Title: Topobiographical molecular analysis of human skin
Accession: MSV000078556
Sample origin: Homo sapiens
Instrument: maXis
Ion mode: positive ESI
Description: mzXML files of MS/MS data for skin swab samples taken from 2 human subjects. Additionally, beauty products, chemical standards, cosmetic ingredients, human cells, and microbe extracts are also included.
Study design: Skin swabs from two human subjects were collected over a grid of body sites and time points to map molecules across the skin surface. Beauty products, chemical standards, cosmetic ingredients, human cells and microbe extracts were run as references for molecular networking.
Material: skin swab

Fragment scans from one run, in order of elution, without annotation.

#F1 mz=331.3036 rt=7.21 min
mz <- c(314.2752, 313.2729, 257.2480, 240.2416, 239.2371, 221.2247, 149.0596, 125.1342, 123.1165, 110.1062, 109.0994, 105.0344, 97.1045, 95.0858)
int <- c(376, 999, 95, 97, 779, 150, 441, 65, 155, 77, 223, 76, 83, 114)

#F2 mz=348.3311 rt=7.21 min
mz <- c(331.2885, 327.1597, 315.2751, 314.2761, 313.2726, 281.1067, 257.2501, 241.2389, 240.2370, 239.2377, 232.0831, 221.2264, 109.1023, 95.0854)
int <- c(113, 60, 53, 199, 999, 44, 121, 44, 93, 531, 46, 90, 56, 86)

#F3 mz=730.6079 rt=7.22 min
mz <- c(715.5434, 714.5427, 713.5370, 403.2758, 365.2855, 266.1477, 249.2013, 233.1713, 231.1938, 175.1339, 174.1561, 173.1546, 117.0909, 115.1109)
int <- c(295, 381, 641, 202, 185, 248, 202, 173, 647, 289, 185, 999, 416, 595)

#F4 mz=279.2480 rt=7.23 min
mz <- c(265.2519, 261.2210, 247.2450, 243.2103, 219.2114, 170.1541, 149.1315, 149.0961, 149.0235, 135.1176, 135.0807, 121.1016, 109.1000, 107.0861)
int <- c(802, 469, 999, 544, 441, 338, 399, 737, 422, 455, 689, 328, 380, 567)

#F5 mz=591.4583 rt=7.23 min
mz <- c(430.3780, 429.3730, 413.3686, 412.3645, 411.3627, 393.3566, 308.1399, 305.2695, 304.2619, 302.2183, 301.2123, 133.0883, 107.0852, 95.0876)
int <- c(34, 130, 58, 294, 999, 25, 21, 34, 100, 54, 136, 22, 32, 22)

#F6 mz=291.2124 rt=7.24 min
mz <- c(180.0738, 179.0696, 162.0613, 161.0596, 133.0654, 119.0469, 118.0407, 103.0541)
int <- c(87, 601, 161, 999, 198, 24, 103, 52)

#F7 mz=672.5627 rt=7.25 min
mz <- c(664.4180, 657.5061, 656.5050, 655.5010, 611.4802, 492.5326, 415.0806, 379.2867, 338.7721, 285.2747, 265.1707, 177.1111, 175.0942, 133.0850)
int <- c(116, 133, 521, 999, 94, 103, 97, 123, 120, 233, 139, 116, 97, 217)

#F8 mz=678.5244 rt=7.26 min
mz <- c(676.9398, 676.3681, 675.5296, 674.5277, 665.7511, 369.1489, 366.1381, 365.2667, 365.1346, 337.1047, 329.2158, 321.1998, 227.7812, 128.0798)
int <- c(172, 172, 648, 304, 192, 165, 318, 192, 999, 695, 311, 172, 172, 265)

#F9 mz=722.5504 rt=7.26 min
mz <- c(719.4022, 718.5708, 626.9318, 577.6474, 544.4094, 407.0271, 365.1337, 330.9828, 330.2215, 323.7239, 315.1851, 314.1906, 272.1985, 175.1021)
int <- c(837, 999, 966, 999, 805, 805, 805, 805, 966, 837, 837, 902, 837, 837)

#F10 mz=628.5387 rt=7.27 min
mz <- c(613.4714, 612.4767, 611.4703, 415.2563, 337.1035, 221.1364, 210.1161, 199.1303, 190.1227, 141.1151, 133.0855, 124.0796, 117.0925, 102.0682)
int <- c(167, 596, 999, 226, 182, 226, 261, 340, 236, 172, 428, 197, 310, 197)

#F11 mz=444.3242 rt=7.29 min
mz <- c(425.3383, 365.3412, 364.3400, 355.2592, 349.3217, 348.3167, 347.3149, 285.2760, 230.0914, 153.0552, 151.0966, 146.9751, 139.1526, 133.0868)
int <- c(49, 65, 63, 35, 70, 162, 999, 105, 38, 38, 255, 40, 36, 63)

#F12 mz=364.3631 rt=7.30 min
mz <- c(320.2890, 251.0885, 250.0867, 243.1004, 233.0776, 232.0760, 204.0777, 203.0733, 195.0751, 179.0758, 177.0744, 169.2016, 151.0949, 105.0324)
int <- c(149, 251, 609, 153, 167, 999, 622, 228, 172, 135, 190, 144, 423, 186)

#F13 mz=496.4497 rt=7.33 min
mz <- c(481.4002, 480.3954, 479.3940, 414.3265, 413.3257, 286.2794, 285.2810, 284.1768, 283.1744, 239.1494, 221.1413, 177.1106, 133.0838, 127.1522)
int <- c(73, 352, 999, 217, 337, 84, 174, 77, 346, 64, 103, 170, 158, 79)

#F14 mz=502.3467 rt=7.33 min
mz <- c(500.4266, 456.2013, 438.1775, 433.1714, 397.1520, 340.6996, 143.1299, 142.1176, 141.1137, 133.0892, 115.9634, 112.0861, 108.0588, 101.0403)
int <- c(64, 75, 80, 93, 85, 64, 59, 162, 999, 56, 109, 360, 67, 64)

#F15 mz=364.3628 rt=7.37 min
mz <- c(348.3208, 347.3178, 326.6744, 325.2063, 285.1814, 200.1336, 197.2233, 179.0891, 169.1964, 152.1010, 151.0961, 147.0980, 133.0841, 127.1452)
int <- c(148, 473, 83, 65, 65, 74, 141, 65, 71, 188, 999, 68, 221, 65)

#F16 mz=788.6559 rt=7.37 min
mz <- c(771.5758, 400.4037, 392.7506, 367.2793, 329.9526, 289.2384, 233.1730, 231.1956, 221.1381, 177.1128, 173.1526, 161.1205, 133.0847, 115.1108)
int <- c(465, 153, 149, 158, 256, 167, 167, 386, 186, 158, 999, 195, 269, 348)

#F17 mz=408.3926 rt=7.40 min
mz <- c(393.3477, 392.3446, 391.3426, 285.2812, 241.2534, 197.2267, 196.1243, 195.1223, 177.1113, 151.0957, 133.0852, 107.0693)
int <- c(60, 268, 999, 51, 24, 20, 34, 462, 117, 35, 220, 23)

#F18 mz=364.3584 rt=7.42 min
mz <- c(349.3175, 348.3157, 347.3139, 347.2482, 327.2954, 325.2674, 302.1777, 243.1000, 217.0397, 165.0687, 152.0974, 151.0950, 133.0849, 109.1017)
int <- c(87, 124, 632, 128, 116, 132, 111, 136, 136, 91, 124, 999, 244, 95)

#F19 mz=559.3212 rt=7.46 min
mz <- c(556.4315, 498.5075, 481.4256, 479.3317, 440.3458, 411.3123, 354.2073, 263.2433, 207.1698, 195.0575, 145.0317, 142.9395, 103.0770, 95.0835)
int <- c(609, 609, 706, 585, 609, 731, 609, 536, 585, 585, 560, 999, 560, 560)

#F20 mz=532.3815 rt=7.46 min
mz <- c(532.3863, 453.3976, 452.3938, 437.3807, 436.3709, 435.3679, 431.2842, 382.2081, 293.6779, 239.1520, 141.1128, 133.0841, 119.0925, 111.1162)
int <- c(105, 168, 468, 131, 464, 999, 82, 86, 105, 116, 79, 157, 79, 90)

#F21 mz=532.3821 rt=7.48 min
mz <- c(457.3460, 453.3994, 452.3923, 437.3763, 436.3714, 435.3694, 433.2393, 313.2715, 298.1650, 277.1840, 241.1629, 239.1491, 141.1188, 133.0816)
int <- c(122, 112, 787, 212, 456, 999, 90, 96, 90, 90, 129, 173, 186, 80)

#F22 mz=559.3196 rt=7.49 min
mz <- c(481.4134, 480.4258, 411.3142, 347.2557, 320.2243, 310.2792, 309.2793, 254.1429, 177.1135, 147.1198, 144.0755, 142.9395, 133.0860, 111.0743)
int <- c(405, 782, 405, 420, 579, 811, 999, 405, 376, 376, 405, 405, 521, 405)

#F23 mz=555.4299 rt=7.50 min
mz <- c(553.2687, 547.8988, 546.8785, 544.3723, 479.3980, 474.3337, 447.3043, 362.2182, 310.2837, 309.2805, 221.1361, 142.9419, 137.1380, 133.0847)
int <- c(404, 262, 333, 282, 272, 323, 293, 282, 555, 999, 474, 232, 232, 323)

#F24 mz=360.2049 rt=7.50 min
mz <- c(343.1703, 203.0724, 171.1339, 164.0750, 163.0749, 156.1403, 106.0386, 105.0334)
int <- c(55, 61, 58, 155, 999, 67, 67, 444)

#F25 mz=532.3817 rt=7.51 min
mz <- c(525.3722, 457.3495, 453.3971, 452.3935, 437.3723, 436.3696, 435.3683, 311.2861, 310.2862, 309.2763, 265.2599, 239.1446, 224.0876, 133.0873)
int <- c(131, 128, 163, 309, 80, 245, 999, 101, 99, 525, 80, 94, 73, 87)

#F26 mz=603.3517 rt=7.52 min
mz <- c(499.3682, 484.3711, 483.3674, 440.8244, 435.2984, 413.3570, 366.1336, 349.8242, 309.2832, 303.2224, 225.0380, 166.0921, 142.9365, 131.1035)
int <- c(535, 446, 999, 392, 446, 446, 678, 500, 606, 553, 392, 392, 624, 392)

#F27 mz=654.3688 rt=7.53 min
mz <- c(641.6216, 639.3084, 638.3056, 637.3060, 419.2188, 393.0867, 337.1050, 337.0249, 265.1613, 243.1553, 227.0438, 177.1119, 147.1164, 133.0848)
int <- c(98, 95, 353, 999, 98, 172, 127, 679, 148, 125, 151, 95, 213, 154)

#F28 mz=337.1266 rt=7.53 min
mz <- c(335.2230, 335.1826, 335.1301, 310.1790, 298.1822, 240.1697, 183.0029, 163.1129, 151.0988, 149.0207, 109.0241)
int <- c(930, 654, 999, 654, 758, 689, 793, 793, 793, 654, 654)

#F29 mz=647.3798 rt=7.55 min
mz <- c(645.4547, 527.3893, 523.3481, 391.2748, 388.2446, 351.8874, 337.1116, 265.1634, 244.1732, 239.0915, 200.0944, 141.1104, 133.0877, 124.0796)
int <- c(387, 999, 587, 399, 412, 375, 724, 562, 524, 425, 487, 512, 449, 512)

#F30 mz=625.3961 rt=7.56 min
mz <- c(587.9084, 547.4068, 546.4063, 545.4009, 540.4485, 501.3756, 460.2989, 355.8102, 318.1959, 315.2007, 283.2575, 221.1376, 177.1118, 133.0864)
int <- c(66, 112, 348, 999, 73, 87, 73, 73, 73, 69, 64, 112, 170, 99)

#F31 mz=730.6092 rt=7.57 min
mz <- c(714.5414, 713.5337, 686.3502, 633.4592, 504.3569, 467.3767, 386.4054, 313.2009, 218.1865, 201.1277, 174.1509, 173.1551, 159.1356, 89.0654)
int <- c(500, 458, 458, 853, 562, 458, 479, 416, 416, 500, 458, 416, 999, 520)

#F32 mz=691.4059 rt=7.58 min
mz <- c(689.4924, 688.5560, 687.5597, 681.4794, 572.4235, 571.4196, 391.2741, 365.1322, 337.1017, 309.1309, 287.1369, 239.0855, 177.1079, 155.1010)
int <- c(337, 153, 123, 184, 337, 999, 118, 127, 351, 127, 127, 153, 158, 127)

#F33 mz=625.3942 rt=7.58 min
mz <- c(609.4534, 547.4059, 546.4034, 545.4036, 542.4510, 541.4469, 540.4488, 501.3678, 284.2634, 283.2625, 253.2180, 215.0788, 177.1071, 161.0802)
int <- c(67, 73, 301, 999, 51, 81, 59, 49, 130, 336, 53, 59, 59, 47)

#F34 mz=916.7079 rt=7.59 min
mz <- c(789.9871, 678.9610, 677.9746, 657.9695, 565.9601, 545.9529, 543.9607, 453.9457, 341.9312, 339.9340, 321.9290, 310.2792, 309.2789, 247.9328)
int <- c(705, 191, 690, 210, 451, 245, 279, 235, 377, 171, 353, 225, 999, 303)

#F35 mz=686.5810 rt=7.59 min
mz <- c(669.5090, 590.4312, 589.4277, 581.4473, 571.4225, 565.3279, 382.2077, 353.2197, 309.1373, 296.1974, 180.1122, 177.1086, 133.0821, 117.0907)
int <- c(178, 407, 999, 69, 128, 73, 59, 80, 55, 62, 57, 94, 78, 55)

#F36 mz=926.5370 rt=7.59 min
mz <- c(924.0079, 923.0107, 922.0078, 789.9733, 678.9751, 677.9791, 563.9638, 321.9293, 250.9090, 247.9350, 229.9203, 191.1079, 175.9870, 135.0787)
int <- c(212, 810, 999, 163, 157, 310, 127, 166, 108, 225, 118, 271, 121, 307)

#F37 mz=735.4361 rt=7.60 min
mz <- c(733.4840, 635.4561, 634.4667, 617.4471, 616.4499, 615.4446, 571.4223, 466.8524, 336.2663, 243.1520, 233.1739, 175.1294, 173.1533, 115.1110)
int <- c(221, 149, 386, 165, 443, 999, 175, 149, 154, 242, 278, 226, 402, 226)

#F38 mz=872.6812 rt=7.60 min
mz <- c(870.5687, 856.6118, 855.6001, 736.3802, 315.1143, 311.2827, 310.2782, 309.2799, 291.1618, 218.2011, 177.1166, 147.1189, 133.0880, 99.0794)
int <- c(99, 153, 177, 169, 103, 140, 260, 999, 91, 91, 107, 95, 95, 87)

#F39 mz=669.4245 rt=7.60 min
mz <- c(667.4755, 666.4332, 591.4370, 590.4313, 589.4291, 589.2686, 585.4741, 568.4477, 545.3905, 467.3723, 404.9678, 399.2615, 177.1134, 117.0924)
int <- c(41, 43, 107, 254, 999, 36, 43, 62, 82, 34, 38, 46, 53, 59)

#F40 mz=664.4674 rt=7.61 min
mz <- c(659.4641, 658.9660, 589.4311, 587.4698, 586.4801, 585.4752, 584.4725, 571.4614, 568.4556, 567.4512, 461.3829, 203.1544, 187.9032, 178.0105)
int <- c(62, 68, 348, 58, 48, 434, 999, 46, 129, 247, 50, 56, 64, 48)

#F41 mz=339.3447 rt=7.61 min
mz <- c(337.1051, 295.2367, 294.2266, 213.1848, 205.1974, 191.1767, 183.2126, 167.1622, 157.1230, 143.1058, 127.1455, 109.1009, 97.1025, 97.0633)
int <- c(999, 66, 64, 107, 56, 105, 54, 56, 59, 54, 56, 64, 59, 61)

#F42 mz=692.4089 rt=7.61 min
mz <- c(676.3863, 675.3812, 611.4805, 590.4296, 588.4032, 572.4198, 571.4164, 527.3905, 391.2725, 309.1300, 243.1148, 239.0853, 195.0589, 142.9370)
int <- c(115, 232, 153, 129, 109, 449, 999, 147, 112, 106, 120, 352, 156, 182)

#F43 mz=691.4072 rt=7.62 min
mz <- c(676.4069, 675.3841, 612.4795, 611.4725, 591.4433, 590.4320, 589.4309, 572.4228, 571.4173, 563.2678, 395.3057, 309.1217, 299.1748, 239.0897)
int <- c(140, 365, 303, 323, 175, 194, 156, 288, 999, 144, 136, 152, 128, 202)

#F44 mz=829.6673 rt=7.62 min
mz <- c(812.5746, 811.5873, 349.2534, 347.2765, 310.2823, 309.2782, 290.2373, 289.2384, 233.1747, 232.1998, 231.1949, 174.1556, 173.1535, 115.1122)
int <- c(92, 80, 85, 155, 162, 717, 120, 182, 180, 108, 574, 219, 999, 479)

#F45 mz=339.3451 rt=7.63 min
mz <- c(337.1047, 314.2114, 313.2075, 303.7382, 303.2983, 262.1956, 258.2498, 239.2368, 220.0965, 195.1723, 187.1245, 143.1058, 139.1156, 107.0875)
int <- c(999, 61, 105, 69, 131, 56, 79, 123, 59, 59, 54, 54, 56, 54)

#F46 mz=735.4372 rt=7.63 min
mz <- c(655.4990, 636.4614, 635.4639, 634.4557, 617.4567, 616.4501, 615.4454, 572.4528, 496.1171, 301.2143, 233.1747, 181.1521, 175.1357, 175.0993)
int <- c(432, 264, 651, 367, 193, 548, 999, 200, 213, 200, 432, 206, 277, 200)

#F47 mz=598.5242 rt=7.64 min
mz <- c(592.9202, 583.4687, 582.4673, 581.4606, 373.2377, 371.2274, 343.3230, 301.2118, 299.2966, 243.1473, 221.1402, 195.1167, 177.1142, 119.0880)
int <- c(167, 189, 459, 999, 173, 518, 243, 481, 205, 162, 227, 140, 178, 135)

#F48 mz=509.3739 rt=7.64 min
mz <- c(507.3594, 507.3289, 493.4115, 485.8109, 441.2190, 428.3454, 427.3382, 384.3054, 283.1751, 257.2462, 239.2384, 191.1822, 177.1123, 133.0872)
int <- c(404, 595, 874, 336, 720, 375, 999, 355, 884, 769, 845, 375, 384, 461)

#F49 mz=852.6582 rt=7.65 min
mz <- c(850.6552, 849.6584, 849.5234, 848.6520, 831.6298, 760.5758, 621.4193, 441.2257, 414.4317, 295.1876, 289.2356, 231.1997, 174.1587)
int <- c(145, 355, 80, 999, 94, 172, 80, 163, 85, 80, 105, 92, 87)

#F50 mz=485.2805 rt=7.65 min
mz <- c(483.3707, 469.3492, 443.2252, 442.2289, 441.2298, 427.3022, 406.3571, 405.3495, 329.1913, 318.2631, 245.2249, 213.1133, 187.1299, 142.9394)
int <- c(514, 533, 257, 447, 999, 257, 266, 304, 247, 238, 209, 266, 209, 342)

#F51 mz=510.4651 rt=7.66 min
mz <- c(494.4134, 493.4078, 463.2663, 449.3855, 427.3389, 371.2509, 299.2913, 284.1716, 283.1758, 239.2369, 177.1131, 133.0850, 109.1006, 95.0873)
int <- c(381, 999, 86, 97, 101, 138, 241, 135, 429, 320, 162, 104, 86, 135)

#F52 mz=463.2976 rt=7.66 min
mz <- c(449.3826, 445.3712, 443.3125, 437.7819, 419.2453, 416.7588, 413.3402, 384.3177, 383.3127, 264.0596, 239.1484, 199.1503, 172.0999, 133.0845)
int <- c(134, 124, 80, 77, 84, 87, 74, 97, 999, 74, 317, 87, 70, 77)

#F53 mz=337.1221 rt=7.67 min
mz <- c(335.2562, 313.2112, 282.1274, 257.2517, 151.1083, 133.0845, 105.0706)
int <- c(999, 345, 382, 509, 345, 418, 418)

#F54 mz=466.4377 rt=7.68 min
mz <- c(451.3909, 450.3878, 449.3840, 383.3107, 343.3176, 300.2945, 299.2884, 240.1527, 239.1472, 221.1392, 193.0560, 177.1124, 157.0873, 133.0855)
int <- c(142, 167, 999, 57, 59, 63, 120, 87, 435, 55, 55, 110, 94, 104)

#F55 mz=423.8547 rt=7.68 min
mz <- c(422.3410, 406.3595, 405.3555, 339.2877, 289.2387, 251.1845, 251.0428, 243.1756, 231.1973, 214.1578, 195.1225, 175.1327, 173.1538, 133.0832)
int <- c(97, 282, 999, 105, 167, 97, 90, 102, 90, 95, 227, 102, 140, 117)

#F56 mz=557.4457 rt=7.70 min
mz <- c(554.4567, 551.3788, 549.3975, 548.8992, 436.7801, 373.0959, 372.1000, 371.0981, 339.2880, 299.0605, 267.9963, 225.0378, 223.0640, 177.1097)
int <- c(325, 267, 358, 782, 325, 600, 999, 408, 275, 425, 325, 616, 391, 291)

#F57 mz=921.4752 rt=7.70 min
mz <- c(790.9938, 789.9904, 677.9815, 657.9686, 565.9603, 545.9549, 454.9378, 453.9498, 451.9568, 433.9438, 321.9289, 319.9356, 250.9134, 247.9331)
int <- c(227, 923, 999, 287, 652, 240, 298, 222, 178, 225, 376, 187, 198, 278)

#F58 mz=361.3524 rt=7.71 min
mz <- c(347.3086, 328.1708, 299.2917, 195.1278, 193.1610, 164.0795, 163.0755, 151.0964, 147.0449, 134.0933, 133.0852, 107.0700, 106.0376, 105.0331)
int <- c(99, 62, 62, 65, 68, 210, 999, 334, 74, 80, 254, 105, 68, 331)

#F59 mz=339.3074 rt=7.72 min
mz <- c(337.1036, 321.3149, 305.3098, 271.7129, 259.2646, 257.2422, 105.0319, 95.0873)
int <- c(999, 96, 134, 122, 141, 154, 198, 128)

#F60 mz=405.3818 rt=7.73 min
mz <- c(365.1419, 361.3335, 341.2426, 339.2933, 211.2431, 196.1264, 195.1229, 177.1123, 151.0954, 141.1669, 135.1151, 133.0851, 107.0684, 98.1101)
int <- c(103, 201, 74, 68, 71, 127, 999, 340, 168, 86, 80, 550, 127, 65)

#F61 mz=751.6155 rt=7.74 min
mz <- c(749.4789, 749.3121, 745.5331, 740.5836, 437.3029, 327.7643, 289.0418, 269.1072, 261.7161, 231.1952, 217.1846, 173.1550, 166.0893, 117.0892)
int <- c(337, 325, 457, 457, 518, 277, 337, 337, 277, 457, 506, 999, 265, 469)

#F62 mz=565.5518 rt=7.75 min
mz <- c(548.5077, 547.5049, 547.4110, 530.4965, 529.4973, 310.2813, 309.2780, 285.2830, 284.2690, 283.2639, 266.2551, 265.2525, 247.2408, 199.1650)
int <- c(88, 127, 79, 85, 163, 86, 246, 81, 158, 482, 144, 999, 186, 75)

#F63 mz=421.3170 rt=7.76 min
mz <- c(406.3650, 405.3574, 381.2081, 378.0446, 377.3081, 357.1973, 340.2837, 339.2869, 339.1965, 337.1783, 299.1989, 196.1265, 195.8173, 195.1234)
int <- c(449, 931, 426, 292, 292, 292, 348, 774, 337, 247, 225, 225, 225, 999)

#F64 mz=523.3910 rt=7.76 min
mz <- c(521.3414, 521.2112, 508.4328, 507.4226, 479.3930, 315.2796, 311.2837, 310.2818, 309.2783, 261.2534, 257.2540, 247.1512, 133.1029, 125.0959)
int <- c(999, 777, 187, 409, 208, 215, 236, 375, 999, 180, 215, 271, 229, 236)

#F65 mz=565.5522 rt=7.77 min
mz <- c(548.5084, 547.5062, 547.4233, 530.5003, 529.4911, 309.2784, 284.2667, 283.2633, 266.2564, 265.2519, 247.2430, 213.1833, 177.1627, 141.1622)
int <- c(120, 117, 128, 123, 180, 300, 147, 641, 262, 999, 235, 134, 128, 106)

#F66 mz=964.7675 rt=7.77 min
mz <- c(961.7366, 947.6740, 880.5733, 754.5519, 441.2342, 415.4452, 414.4397, 395.2922, 262.1990, 211.0971, 177.1125, 133.0851, 127.0402, 117.0887)
int <- c(266, 999, 266, 266, 426, 293, 386, 320, 280, 439, 266, 453, 253, 266)

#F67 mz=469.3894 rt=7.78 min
mz <- c(466.3232, 464.3292, 463.8240, 463.3246, 462.3425, 461.8495, 461.3479, 460.8468, 351.7064, 351.1985, 348.7244, 340.2075, 177.1114, 133.0839)
int <- c(134, 119, 262, 513, 105, 158, 596, 999, 192, 139, 126, 143, 105, 158)

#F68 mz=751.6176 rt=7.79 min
mz <- c(748.5156, 743.5599, 743.0543, 369.2543, 365.1340, 256.0638, 241.2059, 231.1962, 175.1351, 173.1532, 145.1224, 117.0896, 115.1116, 101.0943)
int <- c(452, 410, 599, 368, 347, 294, 315, 399, 399, 483, 294, 631, 999, 473)

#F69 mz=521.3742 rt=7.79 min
mz <- c(507.4283, 503.3929, 484.3720, 483.3702, 479.3929, 314.2789, 313.2729, 309.2754, 257.2296, 246.1400, 245.1383, 228.1314, 227.1288, 131.1080)
int <- c(239, 165, 215, 441, 257, 288, 662, 196, 159, 411, 925, 233, 999, 239)

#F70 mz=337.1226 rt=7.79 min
mz <- c(335.2451, 335.1844, 321.3115, 156.1551, 151.1207)
int <- c(379, 362, 999, 327, 327)

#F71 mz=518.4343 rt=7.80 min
mz <- c(484.3716, 483.3646, 482.3523, 481.3506, 314.2707, 313.2723, 246.1446, 245.1383, 244.1295, 243.1200, 229.1334, 228.1334, 227.1271, 97.1010)
int <- c(161, 541, 98, 360, 104, 803, 193, 999, 101, 161, 107, 155, 440, 104)

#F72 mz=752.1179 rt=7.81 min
mz <- c(750.5143, 749.4846, 744.0667, 743.5635, 743.0588, 429.2852, 386.4327, 289.2451, 269.7438, 231.1976, 175.1334, 173.1529, 133.0823, 115.1109)
int <- c(241, 183, 202, 326, 379, 176, 202, 254, 176, 450, 268, 999, 228, 790)

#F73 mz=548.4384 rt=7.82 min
mz <- c(545.2595, 543.3902, 542.8798, 542.3706, 540.8922, 540.3958, 539.8939, 221.1330, 177.1135, 159.1030, 157.0807, 144.0755, 133.0846, 124.0795)
int <- c(147, 175, 235, 426, 333, 377, 999, 131, 306, 153, 142, 158, 333, 147)

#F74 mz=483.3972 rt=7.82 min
mz <- c(481.3642, 480.3951, 436.3712, 435.3670, 405.3676, 227.1270, 189.1147, 187.1517, 171.1022, 141.1126, 136.1223, 125.0947, 109.1009, 107.0855)
int <- c(999, 167, 173, 404, 156, 485, 243, 150, 139, 179, 133, 144, 156, 144)

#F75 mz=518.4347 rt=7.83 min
mz <- c(516.3397, 484.3703, 483.3694, 481.3501, 314.2773, 313.2738, 246.1411, 245.1378, 228.1297, 227.1275, 177.0916, 107.0849, 105.0328, 97.1010)
int <- c(66, 386, 935, 134, 150, 312, 144, 448, 80, 999, 90, 84, 82, 80)

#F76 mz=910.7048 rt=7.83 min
mz <- c(908.7186, 907.7091, 906.6980, 905.6772, 827.3781, 679.4669, 547.4518, 523.3600, 465.3253, 430.2894, 414.4261, 241.0114, 175.1309, 116.1167)
int <- c(659, 999, 824, 371, 247, 381, 278, 525, 257, 247, 494, 288, 237, 237)

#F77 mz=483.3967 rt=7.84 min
mz <- c(481.3647, 480.3886, 435.3636, 427.3518, 406.3534, 384.3143, 383.3168, 330.3103, 313.3100, 285.2774, 239.1594, 227.1274, 195.1248, 189.1131)
int <- c(999, 196, 311, 161, 161, 216, 316, 166, 166, 201, 161, 201, 331, 331)

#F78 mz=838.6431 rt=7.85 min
mz <- c(834.6262, 611.3046, 552.2443, 509.3118, 486.2607, 485.2536, 465.3288, 430.2317, 339.2479, 179.0945, 177.1204, 165.1377, 133.0846, 107.0855)
int <- c(613, 545, 500, 477, 545, 999, 500, 567, 477, 477, 590, 522, 454, 522)

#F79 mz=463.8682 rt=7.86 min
mz <- c(456.3300, 455.8309, 455.3284, 453.3491, 452.8520, 384.3181, 383.3137, 243.1747, 233.1707, 214.1554, 185.1333, 173.1538, 117.0908, 115.1115)
int <- c(187, 228, 527, 203, 188, 169, 999, 235, 172, 148, 141, 295, 137, 131)

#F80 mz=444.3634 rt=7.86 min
mz <- c(407.2993, 363.3369, 362.3350, 361.3296, 349.2521, 320.2349, 291.2189, 233.1754, 175.1333, 173.1540, 151.0961, 117.0912, 115.1140, 99.0834)
int <- c(203, 168, 384, 999, 378, 106, 457, 299, 481, 591, 189, 611, 168, 103)

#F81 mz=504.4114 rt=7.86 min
mz <- c(499.8531, 498.8522, 498.3462, 496.8752, 496.3708, 495.8683, 489.3636, 483.2841, 463.2615, 427.3409, 422.3879, 405.3580, 210.2401, 133.0849)
int <- c(122, 252, 357, 406, 747, 999, 118, 162, 171, 365, 179, 130, 118, 122)

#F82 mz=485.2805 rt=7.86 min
mz <- c(483.3600, 326.3045, 233.1778, 232.1286, 221.1378, 195.1218, 155.0986, 142.9378, 141.1118, 137.1286, 133.0883, 127.1388, 124.0773, 100.0754)
int <- c(455, 338, 353, 308, 308, 999, 367, 441, 338, 308, 617, 323, 338, 308)

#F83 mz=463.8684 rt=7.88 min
mz <- c(461.3642, 456.3317, 455.8304, 455.3283, 453.3512, 452.8503, 384.3151, 383.3123, 272.1946, 243.1757, 233.1762, 214.1555, 173.1540, 115.1120)
int <- c(167, 173, 418, 663, 169, 181, 321, 999, 157, 190, 130, 157, 343, 222)

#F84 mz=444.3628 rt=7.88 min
mz <- c(427.3445, 362.3323, 361.3317, 349.2626, 291.2161, 234.1731, 233.1746, 231.1938, 175.1327, 174.1548, 173.1531, 151.0952, 117.0907, 115.1119)
int <- c(295, 493, 493, 362, 460, 253, 999, 278, 675, 278, 961, 190, 923, 257)

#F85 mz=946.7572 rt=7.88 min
mz <- c(943.6296, 930.6642, 929.6741, 501.2408, 487.2563, 485.2520, 413.2715, 405.2914, 383.3153, 329.2343, 198.1109, 121.0990, 97.0986, 89.0616)
int <- c(192, 280, 519, 296, 176, 999, 176, 248, 248, 184, 184, 224, 184, 184)

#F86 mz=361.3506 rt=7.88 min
mz <- c(341.3053, 164.0809, 163.0747, 155.1807, 151.0959, 149.0164, 133.0846, 111.1161, 106.0347, 105.0333)
int <- c(70, 93, 999, 50, 85, 58, 105, 79, 67, 251)

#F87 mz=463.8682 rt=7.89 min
mz <- c(456.3326, 455.8267, 455.3265, 453.3490, 452.8499, 384.3152, 383.3139, 301.2149, 272.1983, 243.1758, 231.1956, 214.1537, 173.1532, 115.1112)
int <- c(104, 448, 604, 172, 165, 140, 999, 123, 151, 159, 129, 210, 414, 207)

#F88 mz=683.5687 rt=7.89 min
mz <- c(680.8192, 460.2837, 459.2758, 366.1371, 365.1371, 357.3352, 327.1960, 314.3147, 313.3091, 309.1879, 225.2562, 221.1374, 177.1126, 133.0854)
int <- c(282, 260, 443, 464, 296, 345, 274, 359, 866, 260, 387, 373, 999, 739)

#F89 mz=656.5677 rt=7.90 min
mz <- c(641.5088, 640.5064, 639.5026, 595.4839, 415.2567, 357.3385, 313.3084, 283.1872, 279.8281, 273.8540, 221.1392, 177.1112, 133.0877, 131.0693)
int <- c(195, 504, 999, 93, 111, 93, 221, 73, 62, 60, 84, 113, 181, 86)

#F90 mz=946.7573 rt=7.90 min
mz <- c(914.2759, 870.5075, 722.0811, 531.2731, 486.2586, 485.2523, 383.3076, 356.1928, 316.1280, 251.1595, 205.0016, 177.1124, 133.0845, 105.0727)
int <- c(276, 316, 302, 289, 815, 999, 355, 276, 276, 302, 289, 302, 289, 263)

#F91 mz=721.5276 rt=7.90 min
mz <- c(719.5051, 644.5160, 497.2072, 405.3359, 337.1019, 332.1773, 307.2480, 277.2135, 276.1487, 259.0887, 251.0429, 173.1553, 125.0247)
int <- c(999, 655, 655, 655, 551, 723, 758, 758, 723, 792, 689, 861, 965)
